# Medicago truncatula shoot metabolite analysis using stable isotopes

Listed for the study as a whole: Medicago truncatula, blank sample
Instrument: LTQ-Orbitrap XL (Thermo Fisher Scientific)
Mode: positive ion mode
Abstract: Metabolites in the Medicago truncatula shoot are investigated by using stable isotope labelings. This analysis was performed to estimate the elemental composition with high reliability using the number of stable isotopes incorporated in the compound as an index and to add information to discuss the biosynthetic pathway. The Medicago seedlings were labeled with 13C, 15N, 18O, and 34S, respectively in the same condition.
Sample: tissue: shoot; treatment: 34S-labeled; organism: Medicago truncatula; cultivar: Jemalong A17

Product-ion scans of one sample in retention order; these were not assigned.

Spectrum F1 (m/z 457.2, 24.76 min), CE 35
149.1;3 | 151.1;4 | 165.2;9 | 191.3;7 | 209.2;100 | 210.2;3 | 421.0;4 | 439.1;10

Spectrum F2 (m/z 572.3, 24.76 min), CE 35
335.1;4 | 353.1;7 | 394.9;3 | 408.9;27 | 480.9;9 | 486.3;4 | 498.8;57 | 536.6;5 | 540.2;3 | 553.7;4 | 554.7;100

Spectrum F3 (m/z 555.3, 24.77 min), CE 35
316.2;10 | 348.1;16 | 353.1;13 | 370.3;9 | 393.4;27 | 409.1;16 | 481.1;13 | 491.3;15 | 495.3;25 | 498.7;21 | 505.2;13 | 511.4;30 | 523.3;100 | 537.2;80

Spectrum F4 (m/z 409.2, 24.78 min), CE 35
203.3;4 | 205.4;5 | 229.2;4 | 237.3;4 | 238.1;31 | 317.1;7 | 335.0;44 | 353.1;100 | 363.3;5 | 365.1;5 | 377.2;32 | 390.7;6 | 391.3;38 | 392.3;7

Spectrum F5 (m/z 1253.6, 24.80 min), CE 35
509.1;18 | 723.3;41 | 852.2;5 | 873.6;12 | 975.0;29 | 1007.2;23 | 1026.3;16 | 1043.4;9 | 1208.5;12 | 1209.5;100 | 1220.6;18

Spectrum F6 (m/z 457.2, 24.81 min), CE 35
149.1;5 | 151.1;6 | 152.1;3 | 165.1;12 | 166.2;8 | 191.2;7 | 192.1;4 | 193.3;2 | 209.2;100 | 210.2;89 | 413.4;2 | 422.3;7 | 439.4;15 | 440.2;16

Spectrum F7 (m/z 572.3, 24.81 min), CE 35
319.2;9 | 335.1;6 | 337.1;6 | 353.0;9 | 408.9;40 | 481.1;16 | 497.9;10 | 499.0;67 | 528.4;7 | 540.3;15 | 549.3;8 | 554.0;46 | 554.9;100 | 563.2;7

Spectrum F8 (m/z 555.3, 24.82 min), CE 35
385.4;16 | 393.3;62 | 395.1;13 | 408.4;11 | 409.1;17 | 422.9;18 | 471.3;12 | 495.2;24 | 498.9;12 | 511.3;30 | 519.2;13 | 523.1;83 | 537.2;100 | 538.1;14

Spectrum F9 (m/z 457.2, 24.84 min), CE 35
165.0;9 | 166.2;6 | 191.3;7 | 192.1;5 | 209.2;81 | 210.2;100 | 396.1;4 | 414.2;4 | 421.2;10 | 422.2;14 | 426.3;5 | 439.0;14 | 440.0;58 | 445.8;4

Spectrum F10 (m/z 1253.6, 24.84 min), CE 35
584.3;30 | 585.3;18 | 660.6;39 | 837.4;17 | 853.3;22 | 901.2;17 | 916.0;37 | 968.0;12 | 990.8;15 | 1091.4;15 | 1146.4;20 | 1194.6;100 | 1221.4;14 | 1235.4;52

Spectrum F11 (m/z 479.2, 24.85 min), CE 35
231.2;2 | 289.2;11 | 393.3;9 | 417.3;3 | 435.2;100

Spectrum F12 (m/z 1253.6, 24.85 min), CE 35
474.2;90 | 700.2;41 | 856.9;29 | 876.3;46 | 896.5;85 | 907.4;27 | 920.5;94 | 950.7;33 | 998.8;56 | 1020.7;49 | 1057.7;94 | 1090.0;100 | 1145.3;91 | 1210.1;61

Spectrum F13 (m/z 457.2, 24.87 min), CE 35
149.1;2 | 165.1;4 | 191.2;5 | 209.2;36 | 210.2;8 | 396.1;2 | 411.4;3 | 413.3;4 | 421.1;17 | 422.1;2 | 439.1;100 | 440.2;12

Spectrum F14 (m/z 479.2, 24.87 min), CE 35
289.1;11 | 393.4;11 | 417.3;3 | 435.3;100

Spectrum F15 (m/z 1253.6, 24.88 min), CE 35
379.2;32 | 469.1;11 | 572.5;9 | 657.2;29 | 841.6;13 | 1025.4;10 | 1036.5;29 | 1077.5;43 | 1091.3;22 | 1092.8;100 | 1164.6;17 | 1216.8;42

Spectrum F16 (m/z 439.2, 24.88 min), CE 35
133.1;7 | 149.2;2 | 173.2;3 | 191.2;100 | 231.1;4 | 301.0;2 | 317.2;2 | 335.2;4 | 336.9;4 | 377.3;6 | 395.4;2 | 403.1;20 | 420.5;2 | 421.2;23

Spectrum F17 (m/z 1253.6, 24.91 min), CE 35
473.5;100 | 717.2;22 | 781.7;29 | 797.4;24 | 1084.8;51 | 1117.2;35 | 1170.3;36 | 1197.6;56 | 1209.4;97 | 1236.2;48

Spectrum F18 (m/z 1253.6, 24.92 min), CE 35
526.4;14 | 636.1;22 | 897.3;11 | 950.7;7 | 1107.3;14 | 1178.5;13 | 1206.1;10 | 1209.8;6 | 1221.4;8 | 1240.9;100

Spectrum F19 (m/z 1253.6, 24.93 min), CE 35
518.9;25 | 585.8;24 | 634.6;22 | 918.6;8 | 1063.0;8 | 1077.8;7 | 1090.6;18 | 1107.5;100 | 1223.7;17 | 1235.2;24

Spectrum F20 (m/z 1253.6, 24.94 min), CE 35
626.0;36 | 792.6;21 | 1074.4;9 | 1076.7;68 | 1078.6;37 | 1123.4;24 | 1209.4;100 | 1210.6;81 | 1236.0;82

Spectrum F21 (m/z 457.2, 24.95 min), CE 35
133.1;7 | 134.1;5 | 191.2;14 | 192.2;21 | 209.2;44 | 210.3;74 | 325.2;5 | 338.1;7 | 396.5;5 | 421.5;5 | 422.2;28 | 439.6;36 | 440.3;100 | 449.4;5

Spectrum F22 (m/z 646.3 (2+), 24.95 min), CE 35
321.2;15 | 387.3;84 | 396.3;19 | 410.4;5 | 615.2;5 | 623.2;6 | 628.3;5 | 701.1;9 | 819.5;5 | 835.5;20 | 881.4;100 | 967.4;5 | 977.4;9 | 1013.5;46

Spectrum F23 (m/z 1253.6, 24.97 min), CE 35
841.5;30 | 1073.6;4 | 1077.5;22 | 1233.1;100 | 1235.8;25 | 1253.3;12

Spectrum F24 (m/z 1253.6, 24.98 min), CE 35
560.3;63 | 581.2;43 | 777.7;54 | 830.3;40 | 933.7;29 | 948.5;30 | 1044.6;10 | 1051.1;100 | 1054.3;74 | 1127.0;88 | 1209.7;66 | 1210.5;83 | 1222.6;28 | 1235.7;69

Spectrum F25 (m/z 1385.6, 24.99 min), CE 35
659.2;56 | 808.6;100 | 1353.1;48

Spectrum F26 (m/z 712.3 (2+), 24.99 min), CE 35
312.2;18 | 387.2;17 | 453.2;100 | 462.2;41 | 519.2;11 | 528.3;7 | 550.2;19 | 646.2;7 | 681.1;7 | 689.2;16 | 835.5;15 | 881.4;45 | 977.5;9 | 1013.3;17

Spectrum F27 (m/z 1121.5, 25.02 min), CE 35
465.7;7 | 546.2;3 | 565.9;5 | 646.4;3 | 666.1;3 | 767.0;6 | 777.6;3 | 778.3;22 | 790.0;10 | 878.0;21 | 890.2;38 | 925.4;3 | 990.0;100 | 1035.9;3

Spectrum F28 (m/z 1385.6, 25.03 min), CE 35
546.3;100 | 685.4;22 | 687.4;14

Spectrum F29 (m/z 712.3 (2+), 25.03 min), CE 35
312.3;16 | 387.2;20 | 453.2;100 | 462.2;39 | 519.3;9 | 528.3;6 | 532.2;6 | 550.2;16 | 689.2;12 | 694.2;5 | 835.4;9 | 881.4;30 | 977.4;10 | 1013.4;12

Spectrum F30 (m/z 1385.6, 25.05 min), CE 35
441.3;41 | 501.4;39 | 521.1;39 | 588.8;39 | 602.9;73 | 619.0;52 | 664.9;73 | 1120.8;86 | 1177.8;45 | 1214.8;36 | 1234.8;35 | 1252.9;100 | 1320.9;45 | 1327.2;35

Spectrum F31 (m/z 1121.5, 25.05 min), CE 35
678.2;19 | 766.5;23 | 778.4;45 | 790.2;21 | 858.1;12 | 877.9;62 | 890.1;57 | 891.0;20 | 990.1;100 | 991.0;16 | 1077.5;11 | 1092.5;13 | 1100.2;21 | 1103.6;12

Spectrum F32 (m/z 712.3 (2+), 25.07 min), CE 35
312.2;17 | 387.2;18 | 453.2;100 | 462.2;36 | 519.2;8 | 541.2;6 | 550.1;16 | 681.2;8 | 689.2;9 | 694.2;9 | 835.5;9 | 881.4;29 | 977.4;9 | 1013.3;11

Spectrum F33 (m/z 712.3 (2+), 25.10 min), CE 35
312.2;15 | 387.2;16 | 453.2;100 | 462.2;36 | 519.3;11 | 528.3;6 | 550.2;15 | 689.1;11 | 693.1;6 | 694.1;12 | 835.4;8 | 881.4;34 | 977.4;10 | 1013.4;13

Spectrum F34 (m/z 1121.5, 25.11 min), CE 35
451.2;7 | 666.1;8 | 778.2;23 | 878.0;23 | 879.0;6 | 883.4;20 | 890.1;30 | 891.2;5 | 935.1;5 | 990.0;100 | 1077.6;27 | 1081.9;11 | 1093.5;13 | 1103.3;15

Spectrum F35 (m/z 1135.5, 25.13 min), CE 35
509.3;33 | 529.5;53 | 567.1;41 | 621.1;18 | 854.6;17 | 869.3;18 | 887.5;75 | 896.7;30 | 897.5;100 | 927.3;47 | 1091.1;26 | 1102.6;41 | 1105.4;13 | 1117.6;16

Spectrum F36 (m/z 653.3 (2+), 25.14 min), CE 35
385.3;3 | 394.2;13 | 448.3;4 | 484.4;5 | 514.2;7 | 572.3;4 | 587.2;12 | 635.3;6 | 787.2;8 | 877.3;3 | 895.3;100 | 991.3;4 | 1027.3;33 | 1173.6;3

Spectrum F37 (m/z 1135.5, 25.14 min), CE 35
679.3;75 | 740.6;30 | 779.5;75 | 792.3;64 | 868.5;42 | 935.3;44 | 974.6;33 | 986.6;47 | 1034.4;18 | 1044.1;88 | 1054.6;47 | 1092.9;21 | 1113.9;100 | 1118.0;46

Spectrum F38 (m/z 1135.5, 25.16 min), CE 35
667.6;48 | 697.2;44 | 732.3;50 | 895.2;45 | 896.1;68 | 897.1;57 | 941.5;49 | 953.4;74 | 959.3;43 | 1023.6;62 | 1037.5;90 | 1089.7;53 | 1090.8;61 | 1117.7;100

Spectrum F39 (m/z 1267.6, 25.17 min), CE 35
523.0;24 | 664.4;45 | 953.6;29 | 1027.0;24 | 1079.5;51 | 1178.4;53 | 1221.6;28 | 1223.5;67 | 1225.8;94 | 1231.3;54 | 1234.5;53 | 1235.4;81 | 1249.2;100 | 1254.8;43

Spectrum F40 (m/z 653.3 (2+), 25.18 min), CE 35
279.0;3 | 376.1;3 | 394.0;11 | 448.3;5 | 484.2;4 | 514.2;5 | 572.3;4 | 587.3;13 | 635.2;7 | 787.2;10 | 895.4;100 | 991.4;3 | 1027.3;34 | 1173.3;5

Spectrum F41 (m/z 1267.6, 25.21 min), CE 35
570.2;37 | 575.6;32 | 643.7;52 | 972.7;88 | 981.6;39 | 1027.8;36 | 1080.6;100 | 1090.3;36 | 1103.2;48 | 1116.3;70 | 1191.4;51 | 1222.6;90 | 1231.3;90 | 1249.7;33

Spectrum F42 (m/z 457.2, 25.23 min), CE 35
133.2;3 | 191.2;29 | 209.1;14 | 403.1;3 | 420.4;3 | 421.2;20 | 439.0;100

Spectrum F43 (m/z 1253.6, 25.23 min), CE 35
516.6;29 | 554.1;31 | 557.2;59 | 671.2;47 | 675.2;46 | 681.5;34 | 1015.6;95 | 1037.5;76 | 1077.0;60 | 1088.4;28 | 1143.1;34 | 1156.1;58 | 1219.9;63 | 1231.6;100

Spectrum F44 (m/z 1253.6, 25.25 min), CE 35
371.4;38 | 405.4;54 | 516.9;39 | 577.5;45 | 701.3;50 | 820.8;39 | 840.3;100 | 922.4;37 | 1013.1;60 | 1024.2;47 | 1092.1;40 | 1108.8;61 | 1137.1;74 | 1236.3;92

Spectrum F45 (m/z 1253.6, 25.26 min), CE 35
437.5;68 | 472.2;50 | 473.3;100 | 499.4;54 | 517.4;56 | 602.5;65 | 618.1;71 | 628.1;63 | 647.4;90 | 665.3;86 | 839.7;79 | 840.9;53 | 849.4;51 | 1234.6;72

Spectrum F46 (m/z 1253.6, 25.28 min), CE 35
612.8;3 | 676.0;7 | 805.0;5 | 841.2;14 | 1045.5;100 | 1193.6;6 | 1203.6;28 | 1209.7;7 | 1235.9;31 | 1237.5;3 | 1239.7;10 | 1243.2;20

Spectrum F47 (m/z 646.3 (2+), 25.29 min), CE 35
279.1;5 | 321.2;3 | 387.3;23 | 396.2;3 | 410.4;3 | 441.3;8 | 484.3;2 | 580.3;17 | 615.4;8 | 863.4;2 | 881.4;100 | 967.5;4 | 1013.4;34 | 1159.5;2

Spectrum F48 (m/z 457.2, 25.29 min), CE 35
133.2;4 | 135.1;12 | 175.3;23 | 193.1;37 | 211.1;100 | 231.1;4 | 423.1;24 | 441.0;36

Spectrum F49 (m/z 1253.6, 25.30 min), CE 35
473.3;57 | 516.6;38 | 665.0;34 | 694.7;34 | 734.5;66 | 743.1;35 | 812.5;34 | 827.0;36 | 841.1;37 | 959.1;41 | 1008.4;37 | 1120.9;36 | 1222.3;100 | 1234.7;73

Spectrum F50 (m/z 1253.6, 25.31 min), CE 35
379.5;43 | 517.6;32 | 629.2;85 | 748.1;37 | 753.2;37 | 785.5;54 | 801.7;54 | 823.6;82 | 946.0;100 | 1088.5;85 | 1189.8;94 | 1203.4;83 | 1204.5;25 | 1236.1;100

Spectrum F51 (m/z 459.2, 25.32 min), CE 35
133.1;4 | 135.1;13 | 175.2;23 | 193.1;36 | 211.1;100 | 231.0;3 | 422.5;2 | 423.2;22 | 440.4;3 | 441.1;27

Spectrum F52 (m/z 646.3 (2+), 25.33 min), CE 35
279.1;3 | 321.3;4 | 387.2;26 | 396.3;3 | 410.3;4 | 441.3;8 | 484.3;4 | 507.2;3 | 580.3;16 | 615.3;6 | 624.3;2 | 881.4;100 | 967.4;5 | 1013.4;32

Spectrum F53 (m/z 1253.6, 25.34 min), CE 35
719.5;39 | 768.8;29 | 885.5;7 | 967.6;49 | 1091.7;44 | 1193.4;19 | 1205.5;44 | 1235.0;100

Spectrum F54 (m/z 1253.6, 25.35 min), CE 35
430.5;19 | 517.4;22 | 573.4;25 | 925.6;53 | 981.5;47 | 1005.8;25 | 1016.2;21 | 1063.4;23 | 1078.4;27 | 1099.2;36 | 1100.7;28 | 1209.6;100 | 1223.9;14 | 1235.9;40

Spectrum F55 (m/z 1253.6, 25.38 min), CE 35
498.4;74 | 567.2;59 | 695.5;35 | 915.9;66 | 987.0;70 | 1004.8;66 | 1074.4;33 | 1097.2;100 | 1153.8;59 | 1221.9;81 | 1235.5;73

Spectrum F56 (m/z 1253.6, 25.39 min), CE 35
537.6;23 | 581.2;29 | 752.3;100 | 892.1;24 | 899.3;23 | 1022.2;39 | 1030.9;27 | 1059.2;36 | 1092.6;70 | 1107.2;21 | 1118.8;72 | 1209.7;29 | 1230.7;58 | 1235.4;27

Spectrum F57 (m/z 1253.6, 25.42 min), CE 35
460.3;21 | 661.1;13 | 751.4;19 | 841.0;36 | 842.6;25 | 863.4;13 | 1023.4;100 | 1025.5;20 | 1035.1;24 | 1057.5;23 | 1076.3;20 | 1169.2;40 | 1209.6;22 | 1235.6;31

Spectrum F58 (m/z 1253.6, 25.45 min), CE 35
477.5;90 | 486.5;37 | 590.5;35 | 775.1;100 | 799.9;30 | 807.2;94 | 1002.5;30 | 1058.5;44 | 1061.4;40 | 1077.5;63 | 1090.5;75 | 1145.6;27 | 1208.8;35 | 1209.8;44

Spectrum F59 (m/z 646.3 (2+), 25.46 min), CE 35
387.3;16 | 396.2;7 | 410.4;9 | 441.3;15 | 453.3;5 | 484.4;8 | 580.2;6 | 601.4;8 | 602.5;4 | 615.3;11 | 627.6;5 | 628.5;5 | 881.3;100 | 1013.4;27

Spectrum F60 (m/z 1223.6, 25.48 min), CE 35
555.0;19 | 835.3;13 | 879.0;45 | 891.1;17 | 974.8;12 | 978.2;17 | 979.1;33 | 980.2;18 | 990.7;73 | 992.2;24 | 1083.5;14 | 1090.1;39 | 1091.1;100 | 1195.0;52

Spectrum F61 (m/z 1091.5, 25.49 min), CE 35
417.5;21 | 477.3;30 | 486.2;21 | 647.6;56 | 739.6;21 | 827.9;35 | 867.4;27 | 948.6;35 | 1005.2;81 | 1047.5;100 | 1053.8;55 | 1059.1;97 | 1073.3;47 | 1073.9;47

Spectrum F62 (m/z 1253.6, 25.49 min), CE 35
559.2;21 | 569.8;52 | 643.4;41 | 736.2;50 | 760.5;40 | 973.6;27 | 989.1;27 | 1017.8;47 | 1091.0;48 | 1122.8;54 | 1132.8;37 | 1143.5;47 | 1209.5;54 | 1235.2;100

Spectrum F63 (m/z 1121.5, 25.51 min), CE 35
388.7;5 | 507.3;6 | 778.2;10 | 790.3;5 | 797.2;7 | 846.2;4 | 870.5;3 | 877.8;17 | 883.3;5 | 890.2;26 | 975.4;3 | 990.2;100 | 1085.3;5 | 1103.4;4

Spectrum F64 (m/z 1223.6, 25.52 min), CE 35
737.8;15 | 866.3;19 | 890.1;26 | 891.2;39 | 921.2;17 | 990.5;16 | 991.4;29 | 1071.2;28 | 1091.1;100 | 1109.1;24 | 1160.5;55 | 1179.8;33 | 1182.6;37 | 1223.5;16

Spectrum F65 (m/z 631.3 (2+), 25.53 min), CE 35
490.3;15 | 496.4;11 | 510.3;15 | 519.3;19 | 527.4;16 | 541.2;39 | 550.2;21 | 565.4;100 | 587.4;29 | 599.2;14 | 600.2;13 | 613.4;12 | 1099.4;39 | 1129.4;25

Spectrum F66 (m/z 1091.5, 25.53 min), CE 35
577.3;46 | 579.1;48 | 615.3;41 | 642.6;30 | 651.2;58 | 717.3;34 | 807.5;67 | 819.4;64 | 929.1;39 | 969.3;62 | 980.7;53 | 1047.6;100 | 1059.4;50 | 1063.9;32

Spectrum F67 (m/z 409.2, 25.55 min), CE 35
160.9;2 | 249.1;2 | 335.2;6 | 352.4;13 | 353.0;100 | 390.5;2 | 391.3;3

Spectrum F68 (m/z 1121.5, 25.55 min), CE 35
449.5;6 | 534.2;6 | 650.1;7 | 763.5;4 | 878.3;7 | 878.9;5 | 890.1;39 | 913.2;7 | 970.1;8 | 990.0;100 | 1058.7;17 | 1100.1;14 | 1103.2;4 | 1103.9;4

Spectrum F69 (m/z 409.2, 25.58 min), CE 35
335.1;12 | 352.9;100 | 391.3;2

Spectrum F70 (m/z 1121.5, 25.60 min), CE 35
589.1;8 | 678.0;8 | 767.3;6 | 778.2;14 | 790.2;18 | 878.0;20 | 890.0;18 | 899.5;13 | 945.5;6 | 990.0;100 | 1077.7;27 | 1095.0;17 | 1103.4;35 | 1105.2;13

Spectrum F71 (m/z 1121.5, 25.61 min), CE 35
664.0;9 | 765.9;9 | 767.1;10 | 778.1;16 | 789.9;12 | 837.1;7 | 858.3;8 | 873.6;7 | 878.0;43 | 890.1;33 | 984.0;23 | 990.0;100 | 991.1;30 | 1077.5;12

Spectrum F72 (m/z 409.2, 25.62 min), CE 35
335.0;20 | 352.9;100

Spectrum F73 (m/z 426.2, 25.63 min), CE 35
353.0;17 | 407.5;2 | 408.3;16 | 408.9;100

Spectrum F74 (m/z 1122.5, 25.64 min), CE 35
666.4;7 | 709.1;5 | 712.6;7 | 746.0;5 | 878.1;22 | 879.1;14 | 890.2;37 | 911.8;5 | 914.4;6 | 990.1;100 | 990.9;15 | 1077.3;6 | 1078.5;17 | 1106.6;8

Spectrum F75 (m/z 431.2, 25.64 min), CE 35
227.1;3 | 331.3;14 | 345.3;6 | 375.3;100 | 387.3;86

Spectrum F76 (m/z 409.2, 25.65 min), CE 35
335.0;22 | 352.9;100 | 391.0;3

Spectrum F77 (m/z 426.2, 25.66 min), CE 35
353.0;17 | 408.2;15 | 408.9;100

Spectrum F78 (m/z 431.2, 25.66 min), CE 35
227.2;2 | 331.2;14 | 345.4;6 | 375.2;100 | 387.3;88

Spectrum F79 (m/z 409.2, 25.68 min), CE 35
335.0;20 | 353.0;100 | 391.0;2

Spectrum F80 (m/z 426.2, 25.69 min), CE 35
353.2;14 | 408.9;100

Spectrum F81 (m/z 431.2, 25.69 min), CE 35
227.2;2 | 331.4;15 | 345.3;5 | 375.3;100 | 387.3;88

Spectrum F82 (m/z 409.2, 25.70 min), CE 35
335.2;23 | 353.0;100

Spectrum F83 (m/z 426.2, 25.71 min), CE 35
353.1;16 | 408.3;22 | 409.0;100

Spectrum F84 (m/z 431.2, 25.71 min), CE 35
227.1;2 | 331.2;14 | 345.4;5 | 375.2;100 | 387.3;86

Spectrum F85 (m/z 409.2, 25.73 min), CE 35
335.1;25 | 352.5;16 | 353.1;100 | 391.1;2

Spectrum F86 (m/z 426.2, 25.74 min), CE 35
353.0;13 | 408.8;100

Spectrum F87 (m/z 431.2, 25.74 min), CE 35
227.2;3 | 331.2;15 | 345.3;5 | 369.4;2 | 375.2;100 | 387.3;92

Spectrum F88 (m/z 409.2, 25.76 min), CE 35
335.1;21 | 353.0;100 | 391.2;2

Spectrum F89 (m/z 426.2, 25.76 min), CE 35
353.1;15 | 408.8;100

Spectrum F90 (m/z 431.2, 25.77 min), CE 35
227.2;3 | 331.3;13 | 345.4;5 | 375.3;100 | 387.3;84

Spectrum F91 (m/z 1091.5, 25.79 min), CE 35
441.0;12 | 455.3;29 | 473.3;63 | 501.2;31 | 518.9;42 | 572.9;11 | 618.8;20 | 647.4;27 | 650.9;22 | 665.0;100 | 796.9;39 | 812.5;17 | 827.0;26 | 958.9;42
